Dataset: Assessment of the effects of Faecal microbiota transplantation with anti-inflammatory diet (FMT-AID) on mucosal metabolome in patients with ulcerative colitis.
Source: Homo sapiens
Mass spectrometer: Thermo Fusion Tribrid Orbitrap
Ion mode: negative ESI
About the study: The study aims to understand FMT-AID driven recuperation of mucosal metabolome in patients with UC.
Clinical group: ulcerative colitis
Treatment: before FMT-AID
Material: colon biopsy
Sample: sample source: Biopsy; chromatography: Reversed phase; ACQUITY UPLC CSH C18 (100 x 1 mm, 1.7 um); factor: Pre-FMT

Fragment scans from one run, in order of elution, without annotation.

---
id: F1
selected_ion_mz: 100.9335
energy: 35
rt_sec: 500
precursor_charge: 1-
mz_values: [50.8700, 51.4326, 56.0981, 68.6319, 69.2467, 73.1429, 73.8388, 77.1300, 83.9306, 100.9333]
intensity_values: [24, 22, 24, 24, 25, 26, 24, 27, 39, 100]

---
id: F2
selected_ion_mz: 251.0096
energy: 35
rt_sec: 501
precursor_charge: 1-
mz_values: [56.9534, 74.9616, 79.9571, 102.9929, 104.9239, 121.0291, 121.0654, 126.8750, 149.0609, 193.0504, 232.0606]
intensity_values: [12, 93, 37, 84, 16, 27, 23, 13, 23, 100, 15]

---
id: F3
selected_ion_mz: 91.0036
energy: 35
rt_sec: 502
mz_values: [59.1216, 64.1360, 64.1671, 69.0872, 73.6608, 75.1227]
intensity_values: [90, 90, 93, 97, 100, 84]

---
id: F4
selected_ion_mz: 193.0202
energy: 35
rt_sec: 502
mz_values: [75.0237, 107.0499, 119.0499, 121.0292, 121.0656, 147.0085, 147.0449, 149.0605]
intensity_values: [8, 5, 9, 100, 47, 14, 4, 9]

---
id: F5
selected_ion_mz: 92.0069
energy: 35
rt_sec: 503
mz_values: [51.1375, 51.7249, 54.8886, 68.9563, 69.8770, 88.8817]
intensity_values: [89, 84, 100, 88, 94, 86]

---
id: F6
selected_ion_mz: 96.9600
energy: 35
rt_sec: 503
mz_values: [78.9587, 79.9571, 81.0557, 96.9598]
intensity_values: [52, 42, 3, 100]

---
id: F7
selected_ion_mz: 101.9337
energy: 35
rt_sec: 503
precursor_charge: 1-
mz_values: [60.4463, 74.4351, 90.6101, 96.2152]
intensity_values: [98, 100, 93, 96]

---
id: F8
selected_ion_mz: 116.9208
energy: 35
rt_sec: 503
mz_values: [73.0291, 99.9255]
intensity_values: [5, 100]

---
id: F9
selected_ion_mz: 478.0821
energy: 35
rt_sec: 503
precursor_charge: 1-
mz_values: [106.0957, 149.9759, 149.9859, 149.9983, 150.0099, 192.1252, 193.0504, 194.0536, 261.0383, 281.2483]
intensity_values: [15, 24, 24, 20, 19, 16, 100, 53, 18, 15]

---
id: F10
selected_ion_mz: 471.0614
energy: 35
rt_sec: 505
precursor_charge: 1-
mz_values: [96.9599, 118.9661, 146.9973, 147.0336, 175.0285, 193.0504, 323.0449, 433.7724]
intensity_values: [4, 8, 100, 6, 97, 6, 23, 4]

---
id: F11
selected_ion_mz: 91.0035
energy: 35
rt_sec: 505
mz_values: [51.0134, 63.6342]
intensity_values: [100, 87]

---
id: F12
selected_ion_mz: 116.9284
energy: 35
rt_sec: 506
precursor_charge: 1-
mz_values: [73.0292, 99.9255, 116.9282]
intensity_values: [4, 100, 75]

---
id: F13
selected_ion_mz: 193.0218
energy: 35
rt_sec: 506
mz_values: [75.0237, 107.0499, 119.0499, 121.0292, 121.0655, 147.0084, 149.0604]
intensity_values: [8, 5, 10, 100, 45, 12, 9]

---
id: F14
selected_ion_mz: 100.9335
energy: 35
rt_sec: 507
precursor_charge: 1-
mz_values: [57.0343, 83.9306, 100.9333]
intensity_values: [16, 33, 100]

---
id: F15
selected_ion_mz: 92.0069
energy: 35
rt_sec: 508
mz_values: [52.5157, 54.2306, 65.5592, 69.3060, 82.0176]
intensity_values: [84, 79, 83, 100, 91]

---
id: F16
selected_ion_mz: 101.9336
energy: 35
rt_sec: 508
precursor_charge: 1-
mz_values: [55.6525, 68.6915]
intensity_values: [100, 85]

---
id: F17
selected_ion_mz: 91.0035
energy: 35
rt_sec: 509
mz_values: [55.6272, 58.8982, 64.4731, 69.1711, 70.3238, 72.1901, 73.7819, 75.3668, 77.3521, 80.3530, 82.4029, 84.3211]
intensity_values: [77, 94, 100, 87, 98, 75, 73, 74, 78, 91, 86, 89]

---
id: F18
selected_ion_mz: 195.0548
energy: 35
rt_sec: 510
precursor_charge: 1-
mz_values: [59.0137, 88.9451, 102.9488, 104.9287, 123.0332, 132.9349, 195.0553]
intensity_values: [10, 10, 9, 100, 10, 22, 13]

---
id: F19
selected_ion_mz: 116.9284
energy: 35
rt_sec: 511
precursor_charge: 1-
mz_values: [99.9255, 116.9282]
intensity_values: [100, 81]

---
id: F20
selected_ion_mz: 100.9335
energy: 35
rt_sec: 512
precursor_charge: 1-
mz_values: [70.8994, 78.0210, 83.9307, 100.9333]
intensity_values: [11, 12, 27, 100]

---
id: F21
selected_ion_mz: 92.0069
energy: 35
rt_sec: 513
mz_values: [58.9612, 60.3046]
intensity_values: [100, 100]

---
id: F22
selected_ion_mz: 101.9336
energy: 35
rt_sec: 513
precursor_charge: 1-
mz_values: [56.0586, 64.9073, 70.8840, 101.9326]
intensity_values: [92, 100, 84, 91]

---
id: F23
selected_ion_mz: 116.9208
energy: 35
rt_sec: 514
mz_values: [73.0292, 99.9255]
intensity_values: [5, 100]

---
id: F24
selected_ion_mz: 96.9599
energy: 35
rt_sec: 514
mz_values: [62.0169, 78.9587, 79.9571, 96.9598]
intensity_values: [3, 53, 45, 100]

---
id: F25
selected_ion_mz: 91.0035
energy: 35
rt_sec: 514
mz_values: [52.8613, 64.4817, 70.3274, 89.4147]
intensity_values: [87, 96, 96, 100]

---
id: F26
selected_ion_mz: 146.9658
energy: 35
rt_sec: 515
mz_values: [61.9881, 102.9318]
intensity_values: [100, 5]

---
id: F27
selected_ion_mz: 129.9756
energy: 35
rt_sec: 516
mz_values: [61.9881, 100.9334]
intensity_values: [100, 8]

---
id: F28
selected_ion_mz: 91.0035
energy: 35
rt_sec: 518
mz_values: [51.5308, 59.1133, 77.9865, 79.6021]
intensity_values: [99, 100, 100, 90]

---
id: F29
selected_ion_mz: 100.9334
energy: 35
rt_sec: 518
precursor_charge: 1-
mz_values: [51.9164, 52.0473, 57.0345, 83.9305, 100.9334]
intensity_values: [16, 14, 16, 40, 100]

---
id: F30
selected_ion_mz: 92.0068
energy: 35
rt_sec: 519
mz_values: [51.1056, 51.5272, 52.0171, 67.2207, 79.0767]
intensity_values: [80, 96, 87, 86, 100]

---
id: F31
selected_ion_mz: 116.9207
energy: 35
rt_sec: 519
mz_values: [73.0291, 99.9255]
intensity_values: [5, 100]

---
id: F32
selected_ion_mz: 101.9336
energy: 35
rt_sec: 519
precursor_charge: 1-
mz_values: [52.1510, 52.9851, 53.1389, 53.1505, 54.3516, 55.3590, 63.4004, 65.6124, 83.9307]
intensity_values: [69, 74, 71, 73, 84, 66, 73, 75, 100]

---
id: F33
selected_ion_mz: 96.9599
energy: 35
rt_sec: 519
mz_values: [61.7488, 64.1785, 78.9587, 79.9570, 96.9598]
intensity_values: [3, 3, 48, 43, 100]

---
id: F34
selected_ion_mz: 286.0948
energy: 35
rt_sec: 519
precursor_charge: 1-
mz_values: [81.1001, 149.9073, 151.9231, 167.9181, 175.9055, 184.8860, 195.9135, 241.0726, 258.0992]
intensity_values: [28, 58, 100, 69, 27, 27, 35, 41, 39]

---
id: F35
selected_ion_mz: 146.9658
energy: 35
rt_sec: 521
mz_values: [61.9880, 102.9317]
intensity_values: [100, 6]

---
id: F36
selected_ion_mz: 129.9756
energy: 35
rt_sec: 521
mz_values: [61.9881, 88.0401, 100.9333]
intensity_values: [100, 5, 12]

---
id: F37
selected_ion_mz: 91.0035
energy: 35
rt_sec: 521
mz_values: [58.6451, 60.1074, 69.1395, 81.1783]
intensity_values: [72, 79, 93, 100]

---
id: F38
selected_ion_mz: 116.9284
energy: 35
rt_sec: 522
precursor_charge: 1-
mz_values: [99.9255, 116.9282]
intensity_values: [100, 81]

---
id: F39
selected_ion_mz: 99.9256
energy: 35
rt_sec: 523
mz_values: [64.8468, 80.9700, 92.2149, 97.9572, 99.9254]
intensity_values: [44, 45, 48, 50, 100]

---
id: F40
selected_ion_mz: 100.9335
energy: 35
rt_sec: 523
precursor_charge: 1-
mz_values: [68.7879, 77.4515, 83.9306, 98.7236, 100.9333]
intensity_values: [23, 17, 62, 20, 100]

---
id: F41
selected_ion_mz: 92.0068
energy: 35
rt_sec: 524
mz_values: [50.3653, 53.2147, 86.2088]
intensity_values: [93, 100, 93]

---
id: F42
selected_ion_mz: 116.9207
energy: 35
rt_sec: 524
mz_values: [99.9255]
intensity_values: [100]

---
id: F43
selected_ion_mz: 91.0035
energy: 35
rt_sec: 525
mz_values: [51.7167, 52.5492, 59.9347, 62.3758, 63.8175, 64.5047, 73.2036, 77.2427]
intensity_values: [100, 97, 95, 98, 91, 85, 86, 99]

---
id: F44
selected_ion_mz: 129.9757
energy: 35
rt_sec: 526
mz_values: [61.9880, 88.0401, 100.9333]
intensity_values: [100, 7, 9]

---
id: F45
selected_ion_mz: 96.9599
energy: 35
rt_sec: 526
mz_values: [66.9642, 78.9587, 79.9571, 96.9598]
intensity_values: [3, 57, 41, 100]

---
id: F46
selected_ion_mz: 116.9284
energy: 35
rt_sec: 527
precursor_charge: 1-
mz_values: [73.0292, 99.9255, 100.9257, 116.9282]
intensity_values: [5, 100, 5, 81]

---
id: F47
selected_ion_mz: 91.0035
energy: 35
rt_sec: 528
mz_values: [50.7218, 54.0929, 58.7351, 59.5390, 61.3411, 63.2321, 67.2960, 71.3543, 77.1972, 77.2667, 81.9681, 82.5124, 83.0417, 83.7355]
intensity_values: [77, 100, 69, 74, 76, 69, 66, 70, 67, 65, 61, 74, 77, 61]

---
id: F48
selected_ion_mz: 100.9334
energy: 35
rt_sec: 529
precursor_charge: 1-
mz_values: [59.0718, 83.9307, 100.9333]
intensity_values: [17, 42, 100]

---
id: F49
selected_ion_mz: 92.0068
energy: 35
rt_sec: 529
mz_values: [50.2135, 51.3977, 78.7772]
intensity_values: [84, 100, 78]

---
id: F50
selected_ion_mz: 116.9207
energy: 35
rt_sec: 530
mz_values: [99.9255]
intensity_values: [100]

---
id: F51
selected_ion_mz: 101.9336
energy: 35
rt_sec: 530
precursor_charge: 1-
mz_values: [52.3841, 52.4844, 58.7244, 64.8138, 69.2457, 78.5171, 83.7586, 92.2644]
intensity_values: [80, 86, 87, 100, 91, 81, 91, 97]

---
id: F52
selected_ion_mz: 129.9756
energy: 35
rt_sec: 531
mz_values: [61.9881, 88.0401, 100.9333]
intensity_values: [100, 6, 9]

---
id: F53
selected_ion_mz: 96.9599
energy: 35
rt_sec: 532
mz_values: [50.4733, 54.4253, 54.6664, 56.3189, 59.4155, 60.6912, 66.5061, 78.9587, 79.9570, 80.4982, 96.9598]
intensity_values: [3, 4, 4, 4, 4, 3, 4, 64, 48, 4, 100]

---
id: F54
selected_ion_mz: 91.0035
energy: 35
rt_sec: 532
mz_values: [51.2560, 52.8019, 63.7783, 72.1374, 81.3976, 81.5780, 85.6645, 86.0133]
intensity_values: [86, 100, 91, 90, 95, 87, 89, 91]

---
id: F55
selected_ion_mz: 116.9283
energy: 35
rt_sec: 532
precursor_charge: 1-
mz_values: [99.9255, 100.9256, 116.9282]
intensity_values: [100, 4, 81]

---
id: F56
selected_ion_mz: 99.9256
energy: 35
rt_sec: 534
mz_values: [54.3029, 55.3952, 56.9083, 68.1207, 85.7147, 99.9255]
intensity_values: [63, 74, 62, 63, 56, 100]

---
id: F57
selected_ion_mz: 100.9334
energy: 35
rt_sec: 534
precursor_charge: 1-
mz_values: [83.9306, 100.9333]
intensity_values: [46, 100]

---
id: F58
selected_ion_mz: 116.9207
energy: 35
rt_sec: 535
mz_values: [73.0293, 99.9255]
intensity_values: [5, 100]

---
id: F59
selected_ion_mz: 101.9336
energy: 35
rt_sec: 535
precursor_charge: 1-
mz_values: [73.1895, 78.5395, 86.1894, 97.4588]
intensity_values: [100, 98, 91, 97]

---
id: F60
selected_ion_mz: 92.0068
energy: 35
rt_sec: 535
mz_values: [62.0532, 64.7982, 73.4020, 78.5821, 80.0823]
intensity_values: [100, 100, 89, 75, 97]
